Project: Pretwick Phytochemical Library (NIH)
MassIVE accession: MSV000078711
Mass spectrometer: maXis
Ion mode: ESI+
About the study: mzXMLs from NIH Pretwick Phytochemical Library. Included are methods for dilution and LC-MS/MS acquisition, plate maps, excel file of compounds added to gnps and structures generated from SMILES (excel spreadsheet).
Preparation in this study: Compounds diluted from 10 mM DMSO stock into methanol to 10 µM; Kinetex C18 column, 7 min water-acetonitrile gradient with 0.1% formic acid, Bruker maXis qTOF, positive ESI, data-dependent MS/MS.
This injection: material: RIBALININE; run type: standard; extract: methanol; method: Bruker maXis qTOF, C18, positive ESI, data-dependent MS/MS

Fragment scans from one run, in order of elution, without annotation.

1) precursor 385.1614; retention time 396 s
378.179 (33), 377.714 (80), 324.333 (100), 301.132 (67), 275.174 (59), 240.914 (67), 213.105 (61), 207.010 (87), 188.017 (50), 181.042 (67)

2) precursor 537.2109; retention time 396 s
529.291 (53), 482.270 (49), 481.291 (63), 424.273 (44), 383.153 (49), 372.165 (47), 370.048 (44), 369.210 (43), 360.150 (43), 300.179 (44), 297.228 (86), 285.807 (59), 282.315 (47), 259.937 (46), 250.059 (46), 203.909 (54), 173.011 (59), 144.088 (100)

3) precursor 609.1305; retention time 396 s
607.322 (65), 605.431 (67), 585.433 (70), 422.234 (65), 372.165 (56), 371.175 (57), 337.090 (56), 336.126 (59), 333.246 (56), 327.217 (59), 323.276 (59), 321.236 (67), 291.688 (70), 282.278 (63), 279.879 (63), 223.148 (59), 191.034 (63), 184.900 (100)

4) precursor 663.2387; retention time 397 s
661.470 (100), 661.416 (77), 660.201 (94), 642.459 (89), 586.232 (83), 583.387 (77), 508.886 (68), 425.245 (75), 405.328 (70), 346.784 (75), 342.200 (98), 331.302 (87), 310.308 (94), 309.232 (74), 268.271 (91), 260.058 (79), 239.793 (83), 189.012 (96)

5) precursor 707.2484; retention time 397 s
582.868 (83), 499.146 (83), 439.247 (61), 437.206 (80), 423.310 (86), 391.905 (76), 376.246 (85), 371.156 (68), 350.143 (76), 283.111 (75), 276.149 (68), 258.030 (86), 232.903 (71), 226.946 (63), 216.148 (75), 200.867 (68), 184.897 (75), 129.990 (100)

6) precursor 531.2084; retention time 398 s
529.332 (66), 519.283 (70), 482.370 (79), 475.744 (70), 365.202 (72), 362.165 (83), 343.265 (57), 343.217 (66), 285.037 (64), 283.198 (58), 265.121 (75), 243.164 (100), 206.174 (91), 190.152 (64), 183.142 (57), 176.952 (79), 107.004 (60), 105.001 (81)

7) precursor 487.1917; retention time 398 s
485.338 (100), 481.452 (22), 481.107 (63), 476.369 (52), 454.541 (16), 452.917 (37), 424.658 (31), 424.420 (15), 420.188 (73), 371.163 (52), 364.818 (19), 364.035 (61), 287.978 (51), 243.136 (60), 208.866 (43), 203.014 (58), 184.938 (39), 163.028 (52)

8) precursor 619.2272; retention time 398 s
617.370 (67), 615.423 (71), 604.237 (76), 595.730 (86), 579.318 (73), 560.075 (90), 533.250 (67), 476.847 (73), 473.312 (71), 473.247 (78), 451.271 (69), 409.115 (71), 310.308 (90), 274.920 (100), 239.088 (73), 238.919 (86), 179.050 (78), 128.957 (82)

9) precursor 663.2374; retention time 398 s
661.317 (91), 659.915 (71), 652.370 (68), 619.424 (71), 602.364 (71), 563.131 (68), 376.242 (100), 375.223 (61), 371.175 (61), 348.283 (93), 307.970 (71), 293.257 (86), 240.929 (71), 208.941 (61), 184.892 (66), 149.059 (62), 137.096 (57), 121.982 (98)

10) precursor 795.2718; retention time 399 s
712.612 (96), 694.374 (94), 675.488 (69), 607.274 (71), 598.629 (69), 575.917 (88), 465.202 (94), 439.160 (67), 411.894 (90), 392.221 (73), 350.918 (100), 327.948 (100), 321.136 (79), 233.003 (73), 227.951 (83), 218.914 (75), 181.082 (75), 145.110 (100)

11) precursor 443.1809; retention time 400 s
441.327 (82), 441.227 (74), 431.457 (86), 428.943 (72), 415.436 (58), 408.922 (90), 389.302 (54), 381.180 (52), 379.116 (76), 372.192 (84), 338.221 (90), 312.289 (100), 311.287 (88), 233.152 (46), 170.993 (56), 163.112 (60), 105.086 (38)

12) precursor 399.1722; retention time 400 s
397.286 (65), 391.213 (65), 380.318 (56), 296.278 (38), 283.259 (69), 265.206 (22), 192.914 (49), 173.034 (44), 129.027 (100), 120.045 (67)

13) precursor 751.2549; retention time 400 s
747.539 (94), 741.175 (83), 650.511 (96), 586.025 (71), 537.399 (67), 427.242 (98), 413.224 (90), 400.044 (85), 390.217 (83), 377.250 (98), 347.192 (77), 252.878 (83), 244.896 (92), 243.938 (75), 239.233 (65), 175.032 (88), 174.157 (100), 107.964 (77)

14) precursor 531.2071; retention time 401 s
529.341 (61), 521.185 (58), 514.333 (56), 483.358 (69), 449.193 (56), 419.971 (100), 381.405 (98), 381.196 (55), 369.160 (81), 354.019 (58), 353.738 (53), 348.034 (64), 343.836 (80), 343.172 (62), 258.866 (53), 221.252 (55), 106.996 (53), 105.001 (89)

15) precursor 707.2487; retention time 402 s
693.467 (48), 668.857 (47), 581.303 (45), 569.141 (48), 537.403 (55), 509.165 (48), 508.379 (47), 502.919 (73), 453.285 (51), 371.165 (100), 370.263 (48), 365.282 (45), 350.158 (44), 280.085 (56), 278.991 (63), 258.901 (45), 229.906 (52), 151.041 (45)

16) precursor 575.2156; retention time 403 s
541.318 (78), 516.333 (57), 513.467 (59), 491.836 (61), 447.112 (70), 411.441 (65), 385.169 (70), 372.157 (76), 371.175 (65), 368.132 (100), 346.791 (76), 301.805 (59), 242.761 (83), 236.929 (83), 227.951 (57), 216.134 (69), 204.904 (76), 183.867 (70)

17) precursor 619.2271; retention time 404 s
616.070 (77), 614.510 (72), 613.674 (100), 609.974 (96), 595.215 (91), 537.394 (72), 535.541 (83), 409.111 (96), 401.790 (70), 348.863 (77), 339.283 (72), 335.284 (85), 293.094 (79), 278.207 (77), 242.845 (94), 222.898 (68), 199.094 (72), 184.892 (81)

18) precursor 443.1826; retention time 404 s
441.310 (76), 439.014 (22), 437.788 (37), 436.262 (57), 435.198 (69), 423.064 (55), 399.236 (100), 399.189 (57), 377.320 (43), 371.313 (100), 344.183 (78), 311.280 (67), 303.706 (82), 261.119 (20), 225.120 (37), 219.017 (61), 160.111 (82)

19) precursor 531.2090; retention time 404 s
529.126 (75), 524.808 (71), 482.077 (58), 429.273 (21), 369.914 (35), 350.910 (56), 349.848 (71), 312.229 (83), 311.295 (100), 202.113 (38), 189.124 (27), 167.063 (87), 164.145 (85), 163.025 (90), 145.831 (10), 135.009 (71), 122.075 (10), 105.002 (81)

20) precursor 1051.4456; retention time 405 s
1017.672 (23), 862.605 (22), 842.989 (26), 539.392 (60), 538.408 (47), 538.290 (27), 537.392 (100), 521.163 (25), 509.205 (31), 424.917 (24), 388.285 (22), 386.424 (26), 313.193 (25), 290.028 (25), 268.183 (31), 242.910 (23), 150.977 (25), 129.048 (21)

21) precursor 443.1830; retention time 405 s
409.163 (57), 388.230 (67), 368.373 (69), 362.893 (33), 343.988 (52), 343.180 (22), 324.232 (72), 311.280 (48), 295.018 (21), 277.851 (62), 262.120 (64), 261.123 (67), 177.092 (66), 156.032 (55), 145.098 (100), 128.953 (71), 107.968 (76), 107.082 (22)

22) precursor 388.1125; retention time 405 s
386.283 (30), 386.174 (53), 385.310 (46), 385.161 (36), 331.185 (52), 328.222 (70), 278.114 (41), 277.115 (72), 276.119 (100), 271.259 (54), 194.132 (54), 176.109 (69), 149.020 (37), 148.109 (87), 132.084 (47), 125.059 (41), 98.064 (51), 95.087 (42)

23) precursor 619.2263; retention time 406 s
586.391 (68), 579.126 (91), 578.336 (74), 567.252 (83), 555.341 (70), 537.403 (100), 527.511 (66), 483.362 (66), 462.775 (66), 433.820 (72), 292.899 (83), 290.187 (75), 261.917 (81), 254.208 (77), 241.049 (81), 226.964 (89), 194.191 (91), 117.054 (87)

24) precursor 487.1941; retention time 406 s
485.088 (55), 469.341 (69), 429.212 (92), 401.147 (57), 378.170 (59), 341.787 (37), 306.822 (55), 292.154 (49), 286.986 (53), 266.062 (71), 265.102 (76), 259.074 (78), 235.990 (100), 161.089 (73), 160.983 (96), 128.957 (90)

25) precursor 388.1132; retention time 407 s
325.250 (25), 276.125 (73), 216.105 (24), 184.894 (30), 177.105 (48), 176.105 (100), 168.108 (29), 162.918 (29), 155.089 (31), 152.048 (24), 149.094 (27), 148.144 (25), 148.113 (24), 134.095 (31), 134.058 (28), 121.100 (36), 107.051 (27), 97.065 (36)

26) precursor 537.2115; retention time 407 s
534.399 (80), 534.320 (78), 533.332 (94), 504.822 (86), 434.284 (98), 409.215 (84), 348.650 (84), 346.784 (74), 323.823 (86), 317.203 (73), 252.906 (84), 243.841 (74), 185.899 (100), 173.086 (78), 173.068 (73), 147.116 (78), 139.999 (74), 120.988 (78)

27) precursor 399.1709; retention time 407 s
399.172 (20), 336.885 (8), 335.892 (62), 317.214 (58), 311.301 (40), 283.255 (66), 267.021 (55), 217.112 (100), 200.859 (46), 156.037 (83), 142.083 (69)

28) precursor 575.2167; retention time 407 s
573.188 (81), 571.868 (63), 509.061 (61), 440.094 (67), 399.347 (67), 341.147 (67), 332.901 (79), 322.174 (68), 301.134 (100), 283.278 (60), 272.187 (61), 262.129 (70), 243.941 (79), 242.928 (75), 199.108 (77), 198.858 (72), 158.955 (74), 149.034 (89)

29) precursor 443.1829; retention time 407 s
443.176 (46), 435.904 (44), 422.687 (70), 414.511 (49), 406.061 (8), 385.177 (66), 321.939 (16), 278.761 (79), 274.237 (18), 267.926 (100), 262.884 (48), 220.917 (56), 132.056 (64)

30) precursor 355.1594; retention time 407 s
353.349 (87), 320.836 (80), 286.089 (11), 244.874 (11), 184.097 (96), 183.099 (89), 161.024 (100), 140.079 (11), 99.064 (71)

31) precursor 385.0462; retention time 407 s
360.168 (44), 325.821 (31), 296.322 (38), 294.051 (31), 276.121 (100), 254.145 (32), 230.023 (29), 216.095 (29), 194.121 (40), 176.107 (66), 163.002 (34), 162.000 (44), 160.111 (29), 149.095 (42), 148.115 (38), 136.921 (39), 134.092 (36), 131.086 (34)

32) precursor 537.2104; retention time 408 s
534.382 (49), 473.025 (64), 434.288 (60), 423.191 (96), 415.330 (89), 405.183 (66), 401.211 (70), 380.244 (51), 374.236 (64), 371.159 (74), 367.208 (64), 312.284 (62), 231.111 (49), 220.099 (60), 188.104 (64), 184.889 (100), 182.889 (74), 133.099 (62)

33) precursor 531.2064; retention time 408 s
516.361 (65), 478.351 (66), 463.263 (90), 457.375 (63), 437.284 (59), 399.216 (62), 375.820 (56), 375.227 (68), 343.696 (100), 336.166 (66), 285.087 (59), 277.102 (74), 265.053 (66), 250.156 (57), 204.121 (71), 164.919 (85), 142.929 (56), 122.063 (78)

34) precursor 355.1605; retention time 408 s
324.726 (81), 208.955 (36), 183.101 (43), 165.169 (93), 141.022 (74), 137.136 (93), 120.092 (100), 105.071 (79), 100.991 (86)

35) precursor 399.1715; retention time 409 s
383.281 (58), 381.296 (62), 357.141 (50), 328.142 (44), 315.154 (66), 311.304 (50), 286.901 (8), 283.262 (48), 277.994 (100), 158.972 (56)

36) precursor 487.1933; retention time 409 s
485.307 (100), 485.228 (52), 485.109 (76), 482.260 (56), 450.391 (85), 348.286 (73), 320.847 (77), 307.740 (68), 248.824 (55), 233.088 (70), 207.107 (76), 203.000 (94), 184.883 (62), 183.040 (62), 175.072 (61), 164.926 (65), 111.042 (55), 108.052 (73)

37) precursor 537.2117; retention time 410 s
535.292 (83), 489.305 (65), 489.265 (83), 385.185 (65), 369.202 (69), 331.236 (90), 305.252 (62), 304.157 (83), 286.143 (77), 281.182 (75), 274.811 (65), 262.878 (38), 223.094 (73), 222.871 (96), 190.127 (75), 188.142 (50), 169.098 (54), 158.964 (100)

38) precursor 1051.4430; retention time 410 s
810.338 (8), 655.067 (8), 646.112 (8), 555.379 (9), 540.337 (11), 539.392 (21), 539.301 (7), 538.390 (40), 537.552 (12), 537.481 (8), 537.392 (100), 531.550 (7), 402.176 (10), 369.160 (9), 334.289 (8), 286.945 (9), 284.281 (8), 226.949 (8)

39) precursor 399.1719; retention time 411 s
396.961 (59), 395.440 (37), 378.051 (54), 375.894 (46), 372.921 (52), 367.797 (70), 355.188 (74), 343.235 (46), 311.290 (70), 309.278 (63), 245.192 (67), 234.174 (11), 222.907 (100), 214.055 (83), 172.914 (87), 127.969 (67)

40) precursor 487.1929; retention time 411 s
471.339 (64), 423.052 (77), 383.885 (62), 351.000 (64), 292.184 (75), 284.013 (74), 260.161 (92), 245.121 (66), 226.077 (100), 217.095 (81), 213.035 (94), 205.090 (62), 177.071 (62), 175.059 (74), 162.079 (79), 132.986 (87), 130.160 (85), 101.057 (92)

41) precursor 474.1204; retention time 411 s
472.342 (49), 446.085 (48), 408.178 (73), 373.248 (52), 359.217 (57), 355.252 (68), 333.025 (60), 310.255 (56), 289.093 (68), 202.118 (100), 184.889 (84), 174.124 (54), 174.091 (63), 133.947 (78), 133.071 (52), 118.066 (79), 116.996 (56), 106.979 (59)

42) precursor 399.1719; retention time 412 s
375.721 (66), 325.940 (28), 308.124 (30), 307.335 (34), 305.951 (85), 298.037 (51), 286.702 (70), 262.832 (72), 255.298 (43), 253.156 (38), 249.056 (100), 249.034 (85), 185.891 (64), 177.983 (57), 156.129 (72)

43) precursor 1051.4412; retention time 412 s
1047.718 (6), 829.956 (6), 643.049 (5), 621.426 (7), 599.797 (5), 593.793 (5), 540.411 (5), 539.389 (12), 538.905 (5), 538.396 (30), 537.394 (100), 536.124 (5), 409.159 (6), 332.041 (8), 273.187 (5), 264.931 (5), 129.054 (5), 97.101 (5)

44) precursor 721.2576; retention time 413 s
721.250 (66), 685.466 (83), 661.542 (74), 559.749 (89), 502.874 (62), 487.783 (70), 451.909 (98), 451.689 (66), 436.365 (72), 405.340 (100), 395.903 (60), 385.181 (58), 372.176 (68), 370.818 (72), 311.065 (68), 278.914 (66), 186.060 (60), 184.883 (74)

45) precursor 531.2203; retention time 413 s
529.409 (16), 458.244 (22), 388.944 (48), 385.282 (28), 385.173 (27), 347.310 (47), 313.203 (40), 237.174 (39), 209.093 (56), 208.955 (32), 163.824 (21), 163.117 (61), 143.015 (15), 140.147 (44), 135.113 (51), 129.985 (26), 104.998 (100), 102.894 (20)

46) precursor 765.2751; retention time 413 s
763.528 (71), 716.346 (71), 715.127 (69), 644.282 (84), 541.110 (65), 539.393 (78), 537.429 (84), 537.383 (100), 529.094 (69), 512.453 (92), 492.842 (69), 479.349 (71), 435.065 (63), 401.123 (67), 374.961 (69), 351.201 (67), 273.180 (67), 128.953 (90)

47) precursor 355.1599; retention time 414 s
353.360 (90), 313.161 (88), 260.328 (10), 230.887 (65), 220.983 (100), 209.010 (69), 169.098 (82), 135.943 (10), 129.070 (92), 124.994 (63), 99.058 (65)

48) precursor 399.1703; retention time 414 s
397.302 (63), 329.720 (37), 300.800 (80), 295.288 (33), 290.140 (63), 283.262 (71), 254.015 (45), 249.248 (45), 228.185 (84), 182.098 (10), 174.914 (100), 145.100 (75), 132.042 (98), 121.098 (78), 107.049 (43)

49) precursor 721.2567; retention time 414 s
718.431 (52), 644.448 (47), 549.508 (64), 538.423 (43), 479.397 (42), 402.963 (46), 386.311 (46), 381.028 (54), 371.324 (46), 361.442 (54), 343.132 (71), 337.849 (60), 315.154 (41), 283.141 (48), 260.087 (58), 226.955 (100), 184.902 (42), 158.966 (53)

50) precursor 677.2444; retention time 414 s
675.463 (78), 647.357 (84), 634.749 (80), 555.791 (74), 503.883 (80), 493.956 (82), 484.071 (92), 481.271 (84), 467.015 (92), 465.223 (74), 428.147 (96), 393.254 (86), 381.211 (74), 376.330 (96), 343.795 (84), 322.235 (82), 289.818 (88), 215.058 (100)

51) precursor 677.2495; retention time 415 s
667.375 (56), 659.312 (86), 639.219 (61), 631.034 (59), 621.405 (73), 611.385 (69), 545.986 (58), 537.403 (100), 481.255 (70), 453.065 (77), 406.751 (70), 385.853 (58), 363.204 (86), 340.927 (56), 291.158 (84), 264.925 (69), 220.826 (69), 107.951 (55)

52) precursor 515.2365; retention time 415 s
427.225 (27), 407.169 (26), 358.877 (29), 259.119 (32), 251.089 (34), 239.100 (34), 235.049 (27), 223.041 (38), 211.043 (33), 182.897 (32), 171.120 (38), 161.019 (31), 144.016 (30), 143.015 (100), 142.102 (28), 116.055 (38), 113.013 (41), 107.970 (29)

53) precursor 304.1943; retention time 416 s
255.794 (22), 213.250 (44), 212.236 (100), 110.043 (5)

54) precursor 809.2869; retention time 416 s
654.084 (83), 580.775 (90), 542.792 (79), 540.702 (85), 538.322 (71), 537.401 (77), 512.498 (85), 422.884 (71), 377.756 (69), 371.146 (79), 311.262 (81), 293.182 (100), 292.157 (73), 267.971 (85), 236.118 (98), 232.921 (81), 213.962 (69), 158.966 (85)

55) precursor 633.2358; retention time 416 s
537.380 (51), 522.299 (54), 489.508 (72), 438.227 (54), 437.236 (49), 400.004 (51), 388.948 (50), 385.087 (47), 358.968 (56), 319.736 (51), 319.092 (100), 311.265 (46), 298.306 (58), 293.114 (49), 253.742 (65), 226.954 (67), 132.084 (57), 122.079 (85)

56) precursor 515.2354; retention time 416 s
439.932 (23), 405.240 (13), 383.172 (19), 371.228 (15), 301.138 (15), 298.863 (16), 298.199 (17), 274.943 (13), 258.181 (23), 183.050 (17), 162.028 (23), 161.029 (21), 158.960 (20), 157.058 (17), 144.012 (15), 143.017 (100), 115.022 (48), 105.009 (20)

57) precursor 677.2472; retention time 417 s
675.436 (58), 603.293 (57), 539.385 (77), 537.387 (70), 409.172 (94), 385.201 (62), 371.160 (64), 360.036 (75), 346.165 (68), 333.170 (75), 330.180 (60), 329.186 (81), 303.017 (62), 264.928 (72), 184.875 (100), 158.972 (75), 144.928 (74), 96.086 (81)

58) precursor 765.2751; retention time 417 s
649.466 (42), 489.548 (58), 415.095 (48), 406.202 (58), 394.020 (42), 387.172 (42), 385.197 (41), 385.165 (43), 344.804 (50), 263.094 (47), 250.174 (100), 226.955 (45), 221.134 (44), 218.166 (63), 190.182 (57), 154.067 (47), 132.984 (49), 107.968 (64)

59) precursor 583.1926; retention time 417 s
581.370 (100), 579.395 (48), 563.400 (52), 563.254 (67), 557.534 (76), 548.832 (64), 501.367 (52), 451.169 (59), 374.299 (71), 325.890 (43), 311.290 (50), 298.289 (53), 279.070 (69), 260.894 (66), 216.916 (88), 200.115 (53), 173.055 (69), 145.098 (71)

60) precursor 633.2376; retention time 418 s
626.687 (34), 607.892 (59), 537.408 (36), 522.290 (42), 473.788 (30), 443.927 (40), 411.179 (29), 410.812 (45), 389.227 (31), 386.898 (46), 352.915 (29), 330.270 (37), 304.033 (29), 284.030 (43), 264.041 (45), 226.958 (46), 184.894 (100), 107.968 (33)
